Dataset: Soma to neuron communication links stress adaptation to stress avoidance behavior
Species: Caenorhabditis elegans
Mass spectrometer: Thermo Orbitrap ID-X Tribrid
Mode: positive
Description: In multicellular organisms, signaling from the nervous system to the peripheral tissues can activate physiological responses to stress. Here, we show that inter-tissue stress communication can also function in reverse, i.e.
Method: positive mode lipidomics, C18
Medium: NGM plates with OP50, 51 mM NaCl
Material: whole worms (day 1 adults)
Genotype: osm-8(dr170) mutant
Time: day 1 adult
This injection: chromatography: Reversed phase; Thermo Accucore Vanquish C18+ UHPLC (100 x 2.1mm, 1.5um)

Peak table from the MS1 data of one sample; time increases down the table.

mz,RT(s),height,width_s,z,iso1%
416.337,218,1.2e5,91,-,-
774.491,218,1.2e5,15,-,-
483.647,220,9.4e5,14,-,-
540.029,220,7.8e5,14,3,145
674.439,220,6.6e5,11,1,41
844.539,220,6.1e5,9,2,138
619.746,220,3.7e5,8,3,58
563.364,220,3.6e5,6,-,-
892.532,220,2.5e5,40,-,-
828.502,220,2.2e5,30,1,53
851.526,220,2.0e5,14,-,-
846.513,220,1.8e5,46,1,61
818.518,220,1.8e5,27,-,-
405.274,220,1.7e5,11,-,-
732.445,220,1.6e5,36,-,-
482.420,220,1.4e5,59,-,-
349.310,220,1.3e5,27,-,-
556.457,220,1.2e5,26,-,-
814.487,220,1.1e5,9,-,-
468.405,220,9.7e4,23,-,-
526.431,221,7.3e5,15,1,34
902.539,221,5.4e5,33,-,-
812.507,221,3.5e5,26,1,44
484.316,221,3.2e5,14,-,-
636.425,221,2.9e5,15,1,39
680.450,221,2.3e5,6,-,-
630.376,221,2.0e5,18,-,-
929.115,221,1.9e5,8,2,139
802.486,221,1.7e5,41,-,-
363.238,221,1.6e5,9,-,-
788.471,221,1.6e5,32,-,-
890.540,221,1.6e5,33,-,-
872.505,221,1.4e5,14,-,-
862.544,221,1.4e5,36,-,-
321.279,221,1.1e5,85,-,-
910.543,221,1.1e5,23,-,-
482.405,223,9.4e5,11,1,21
868.533,223,5.5e5,36,-,-
726.471,223,4.2e5,14,-,-
716.356,223,2.7e5,6,-,-
706.428,223,2.5e5,17,1,57
904.554,223,2.5e5,46,-,-
744.480,223,2.4e5,32,-,-
932.549,223,2.2e5,17,-,-
728.450,223,2.1e5,23,1,48
566.345,223,2.0e5,8,-,-
800.507,223,1.8e5,29,-,-
423.383,223,1.7e5,59,-,-
487.361,223,1.5e5,6,-,-
397.331,223,1.5e5,74,-,-
833.537,223,1.5e5,40,-,-
899.548,223,1.2e5,21,-,-
622.409,224,1.0e6,8,1,36
659.287,224,9.6e5,6,-,-
738.426,224,9.5e5,6,1,43
695.358,224,8.2e5,6,-,-
517.384,224,7.7e5,6,-,-
870.549,224,7.1e5,47,1,59
351.289,224,6.8e5,15,1,25
311.294,224,4.4e5,71,1,25
399.309,224,3.8e5,12,-,-
850.522,224,3.6e5,18,-,-
502.374,224,3.2e5,8,-,-
772.476,224,3.1e5,15,-,-
368.316,224,3.1e5,11,-,-
428.337,224,2.9e5,8,-,-
710.395,224,2.8e5,6,-,-
916.554,224,2.8e5,38,1,55
830.518,224,2.7e5,49,-,-
438.394,224,2.5e5,14,-,-
784.476,224,2.5e5,23,-,-
842.518,224,2.4e5,35,-,-
756.480,224,2.3e5,11,1,50
890.515,224,2.2e5,29,1,66
443.335,224,2.2e5,12,-,-
546.436,224,1.9e5,8,-,-
500.431,224,1.6e5,55,-,-
391.342,224,1.4e5,12,-,-
914.539,224,1.4e5,21,-,-
283.227,224,1.3e5,21,-,-
423.347,224,1.2e5,26,-,-
394.331,224,1.0e5,11,-,-
496.436,224,9.7e4,14,-,-
396.347,226,3.8e5,14,-,-
887.547,226,3.0e5,33,-,-
815.526,226,2.8e5,40,-,-
353.305,226,2.4e5,21,-,-
600.468,226,1.7e5,38,-,-
762.454,226,1.6e5,27,-,-
405.524,226,1.5e5,9,-,-
948.545,226,1.4e5,21,-,-
774.467,226,1.4e5,11,2,149
554.478,226,9.9e4,58,-,-
1448.925,227,9.4e5,14,1,78
315.253,227,9.1e5,8,-,-
558.353,227,7.5e5,6,-,-
483.981,227,7.4e5,14,-,-
430.389,227,7.2e5,11,-,-
638.403,227,7.0e5,8,1,40
283.263,227,6.9e5,8,-,-
492.368,227,6.4e5,6,1,32
698.439,227,5.6e5,17,1,35
736.475,227,5.6e5,8,1,42
321.242,227,4.5e5,9,-,-
722.460,227,4.3e5,8,-,-
592.360,227,4.0e5,8,-,-
469.292,227,3.4e5,6,-,-
320.258,227,2.8e5,6,-,-
876.540,227,2.2e5,32,1,71
484.650,227,1.9e5,8,-,-
293.284,227,1.8e5,9,-,-
786.491,227,1.8e5,38,-,-
703.437,227,1.7e5,8,-,-
726.972,227,1.5e5,9,-,-
360.311,227,1.5e5,6,-,-
818.497,227,1.2e5,8,-,-
512.430,227,1.1e5,46,-,-
514.446,227,9.7e4,21,-,-
338.342,229,7.9e5,8,1,20
394.353,229,7.5e5,8,-,-
427.264,229,4.7e5,6,3,62
356.352,229,3.2e5,12,-,-
732.481,229,2.4e5,8,-,-
626.053,229,2.3e5,15,-,-
874.546,229,1.8e5,14,-,-
444.405,229,1.5e5,46,-,-
377.326,230,4.9e5,8,-,-
428.373,230,4.2e5,8,-,-
644.392,230,3.4e5,12,-,-
938.577,230,3.3e5,11,2,100
415.320,230,3.2e5,8,-,-
656.390,230,2.6e5,17,-,-
898.544,230,2.5e5,27,-,-
626.722,230,1.8e5,9,-,-
339.326,230,1.1e5,15,-,-
730.465,232,7.4e5,8,1,34
407.256,232,5.3e5,6,-,-
692.449,232,5.1e5,6,1,34
354.337,232,4.9e5,9,-,-
704.450,232,4.3e5,20,1,42
577.361,232,4.3e5,8,-,-
470.324,232,3.5e5,6,-,-
856.533,232,3.4e5,32,1,55
370.254,232,2.8e5,8,2,46
672.525,232,2.6e5,9,-,-
858.550,232,2.4e5,35,1,69
706.466,232,2.3e5,20,-,-
694.429,232,1.8e5,15,-,-
881.560,232,1.8e5,11,-,-
742.465,232,1.5e5,11,-,-
446.347,232,1.4e5,11,-,-
682.770,232,1.3e5,11,-,-
608.355,232,1.3e5,11,-,-
1023.150,232,1.2e5,11,2,131
333.300,233,5.7e5,8,-,-
661.427,233,5.0e5,15,-,-
838.523,233,4.2e5,15,1,56
350.327,233,4.0e5,6,-,-
650.439,233,3.5e5,15,1,41
299.258,233,2.5e5,12,-,-
900.559,233,2.1e5,35,1,64
788.507,233,1.7e5,30,1,51
454.389,233,1.5e5,6,-,-
816.502,233,1.5e5,35,-,-
827.527,233,1.5e5,43,-,-
890.575,233,1.2e5,44,-,-
592.715,233,1.1e5,11,-,-
702.536,233,1.1e5,14,-,-
818.555,233,1.1e5,17,-,-
628.499,235,3.3e5,12,1,27
626.388,235,2.5e5,12,-,-
888.561,235,2.5e5,43,2,95
803.995,235,2.5e5,11,2,117
664.456,235,2.0e5,11,-,-
794.497,235,1.5e5,24,-,-
522.318,235,1.4e5,9,-,-
854.003,236,3.5e5,14,2,117
270.279,236,2.4e5,6,-,-
536.107,236,1.7e5,9,-,-
636.387,236,1.7e5,14,-,-
569.671,236,1.5e5,9,3,91
973.644,236,1.5e5,15,-,-
531.274,236,1.4e5,17,-,-
906.570,236,9.9e4,15,-,-
430.316,236,9.8e4,12,-,-
584.473,238,4.4e5,11,1,24
986.132,238,3.0e5,6,-,-
829.542,238,2.7e5,21,-,-
256.263,238,2.5e5,82,-,-
680.451,238,2.5e5,6,-,-
714.139,238,1.6e5,9,-,-
714.808,238,1.3e5,8,-,-
327.217,238,1.1e5,18,-,-
863.547,238,1.1e5,11,-,-
365.341,238,1.0e5,23,-,-
676.418,240,6.8e5,15,1,43
678.435,240,3.9e5,6,1,39
592.397,240,3.2e5,8,-,-
826.523,240,2.8e5,50,-,-
554.176,240,2.1e5,6,-,-
1071.207,240,2.0e5,6,-,-
762.491,240,1.9e5,9,-,-
371.101,240,1.7e5,6,-,-
834.550,240,1.6e5,11,-,-
882.548,240,1.4e5,35,1,61
712.455,241,6.6e5,15,1,44
714.471,241,5.8e5,14,1,37
540.447,241,5.2e5,14,1,32
622.408,241,4.8e5,9,1,44
508.340,241,4.7e5,5,-,-
832.534,241,3.2e5,20,-,-
512.467,241,2.2e5,8,-,-
632.392,241,1.8e5,11,-,-
878.554,241,1.6e5,41,1,68
790.523,241,1.3e5,21,-,-
550.387,243,7.6e5,6,-,-
568.362,243,3.0e5,8,-,-
776.507,243,1.7e5,15,-,-
902.573,243,1.2e5,17,-,-
496.421,244,5.9e5,11,1,24
726.470,244,5.6e5,9,1,40
353.341,244,4.4e5,53,1,24
566.345,244,2.6e5,6,-,-
668.413,244,2.1e5,8,-,-
498.452,244,1.6e5,50,-,-
619.380,244,1.5e5,12,-,-
313.164,244,9.7e4,18,-,-
448.363,246,9.9e5,9,1,26
559.395,246,9.8e5,8,1,31
588.447,246,6.4e5,8,1,36
814.523,246,5.6e5,35,-,-
634.422,246,5.5e5,14,3,118
501.342,246,5.5e5,8,-,-
431.337,246,5.2e5,8,1,29
331.206,246,5.1e5,6,-,-
476.394,246,5.1e5,6,-,-
441.321,246,4.3e5,8,-,-
1069.681,246,4.2e5,8,1,64
384.347,246,4.2e5,6,-,-
544.385,246,2.7e5,6,-,-
476.320,246,2.3e5,18,-,-
476.068,246,2.0e5,11,2,75
602.462,246,1.9e5,8,-,-
381.300,246,1.9e5,8,-,-
578.039,247,9.5e5,15,3,95
413.326,247,9.1e5,8,1,23
951.129,247,9.0e5,17,2,117
854.554,247,6.0e5,49,1,50
872.564,247,3.8e5,40,1,56
535.344,247,3.6e5,8,2,73
816.539,247,3.4e5,27,1,43
772.512,247,3.0e5,21,1,43
440.410,247,2.3e5,11,-,-
580.360,247,2.1e5,9,-,-
579.042,247,2.1e5,15,-,-
433.781,247,2.0e5,14,-,-
468.441,247,1.5e5,84,-,-
831.522,247,1.5e5,50,-,-
820.513,247,1.1e5,15,-,-
700.455,249,1.0e6,8,1,38
452.394,249,6.4e5,9,1,20
728.487,249,2.9e5,12,1,53
770.496,249,2.0e5,12,-,-
457.350,249,1.5e5,6,-,-
900.534,250,7.9e5,6,1,51
858.527,250,6.0e5,11,1,50
840.517,250,5.7e5,8,1,49
1133.721,250,3.6e5,8,1,75
450.771,250,3.1e5,8,-,-
567.364,250,2.7e5,6,-,-
862.505,250,1.0e5,20,-,-
509.344,252,3.4e5,11,-,-
834.528,252,2.8e5,41,1,64
750.491,252,2.6e5,6,-,-
860.565,252,2.5e5,17,1,50
716.486,252,2.2e5,9,-,-
738.470,252,1.9e5,9,-,-
504.389,252,1.8e5,15,-,-
1080.166,252,1.7e5,14,2,151
408.368,253,4.4e5,6,-,-
846.549,253,3.5e5,50,1,58
391.342,253,2.6e5,9,-,-
788.544,253,1.4e5,23,-,-
347.226,253,1.4e5,40,-,-
810.492,253,1.4e5,14,-,-
334.310,253,1.3e5,6,-,-
532.421,253,1.3e5,6,-,-
578.708,255,5.3e5,17,-,-
704.486,255,1.9e5,11,-,-
395.352,255,1.5e5,15,-,-
802.523,255,1.3e5,47,-,-
778.503,255,1.1e5,9,-,-
496.435,255,1.0e5,26,-,-
521.657,256,6.3e5,8,3,84
606.376,256,6.1e5,9,1,34
702.470,256,4.3e5,11,1,43
840.539,256,3.0e5,44,1,59
538.386,256,2.1e5,8,-,-
758.497,256,1.9e5,21,-,-
804.539,256,1.9e5,26,-,-
720.446,256,1.6e5,15,3,94
622.370,258,1.4e5,8,-,-
808.866,258,1.3e5,9,-,-
815.562,258,1.3e5,20,-,-
720.482,258,1.2e5,6,-,-
632.392,258,1.2e5,14,-,-
454.389,258,1.1e5,15,-,-
379.357,258,1.1e5,23,-,-
1114.732,258,9.7e4,12,-,-
316.248,258,9.6e4,29,-,-
828.539,259,5.1e5,47,-,-
830.554,259,4.3e5,26,1,59
690.470,259,3.4e5,12,1,54
842.554,259,2.7e5,44,1,67
347.316,259,2.2e5,6,-,-
995.592,259,2.2e5,12,2,120
364.342,259,2.1e5,9,-,-
792.538,259,1.8e5,14,-,-
1128.222,259,1.5e5,8,-,-
1081.169,259,1.3e5,11,-,-
664.064,259,1.3e5,11,3,109
800.508,259,1.0e5,30,-,-
398.399,261,5.1e5,8,-,-
796.512,261,3.9e5,17,1,51
816.517,261,1.8e5,11,1,78
752.149,261,1.7e5,8,3,217
658.408,261,1.5e5,20,-,-
484.436,261,1.4e5,62,-,-
377.262,261,1.4e5,11,-,-
602.381,261,1.3e5,6,-,-
708.444,261,1.3e5,6,-,-
564.363,261,1.0e5,9,-,-
608.392,262,2.9e5,8,-,-
342.300,262,1.7e5,6,-,-
664.455,262,1.4e5,27,-,-
746.495,262,1.1e5,32,-,-
444.368,264,6.5e5,8,-,-
421.292,264,2.6e5,6,-,-
287.185,264,1.8e5,12,-,-
486.415,264,1.7e5,12,-,-
858.585,264,1.7e5,18,-,-
1030.158,264,1.4e5,15,2,111
661.415,264,1.2e5,8,-,-
776.544,264,1.1e5,18,-,-
496.340,265,4.1e5,8,-,-
874.580,265,2.7e5,15,1,46
945.584,265,1.7e5,11,2,139
753.489,265,1.3e5,6,-,-
630.725,265,1.2e5,9,3,88
730.502,265,1.0e5,23,-,-
786.528,267,3.2e5,41,1,49
431.384,267,2.1e5,58,-,-
836.543,268,5.7e5,37,1,55
488.311,268,3.2e5,6,-,-
884.564,268,3.1e5,52,1,58
822.528,268,1.9e5,53,-,-
766.501,270,3.2e5,8,-,-
510.436,270,3.0e5,6,-,-
860.543,270,2.9e5,23,1,57
646.407,270,2.1e5,8,-,-
474.306,270,1.1e5,55,-,-
856.569,271,3.7e5,26,1,54
606.412,271,1.9e5,6,-,-
460.269,271,1.1e5,135,-,-
803.563,273,2.8e5,21,-,-
740.486,273,2.5e5,9,1,52
784.512,273,2.1e5,26,1,54
547.364,273,1.9e5,12,-,-
512.307,273,9.9e4,23,-,-
496.340,275,4.7e5,6,-,-
490.327,275,4.0e5,6,-,-
340.357,275,3.1e5,8,-,-
546.863,275,1.7e5,21,-,-
754.501,275,1.3e5,30,-,-
792.518,275,1.1e5,12,-,-
365.237,275,1.1e5,152,-,-
818.554,276,7.9e5,17,1,48
444.368,276,5.0e5,9,1,25
728.814,276,4.4e5,14,3,117
676.933,276,4.2e5,6,2,56
842.532,276,3.9e5,14,1,53
466.410,276,3.7e5,6,-,-
1092.718,276,3.1e5,21,2,146
673.435,276,2.8e5,11,-,-
421.292,276,2.5e5,6,-,-
504.827,276,2.3e5,9,-,-
1353.863,276,1.4e5,6,-,-
886.580,276,1.4e5,56,-,-
416.337,276,1.4e5,17,-,-
1008.144,278,8.6e5,18,2,142
672.433,278,6.2e5,9,3,142
774.528,278,3.4e5,41,1,43
815.173,278,1.9e5,15,-,-
547.113,278,1.8e5,18,-,-
564.402,278,1.7e5,6,-,-
742.502,278,1.6e5,26,1,55
1010.151,278,1.3e5,12,-,-
474.313,279,6.8e5,6,1,30
519.371,279,6.3e5,6,1,24
561.418,279,2.8e5,8,-,-
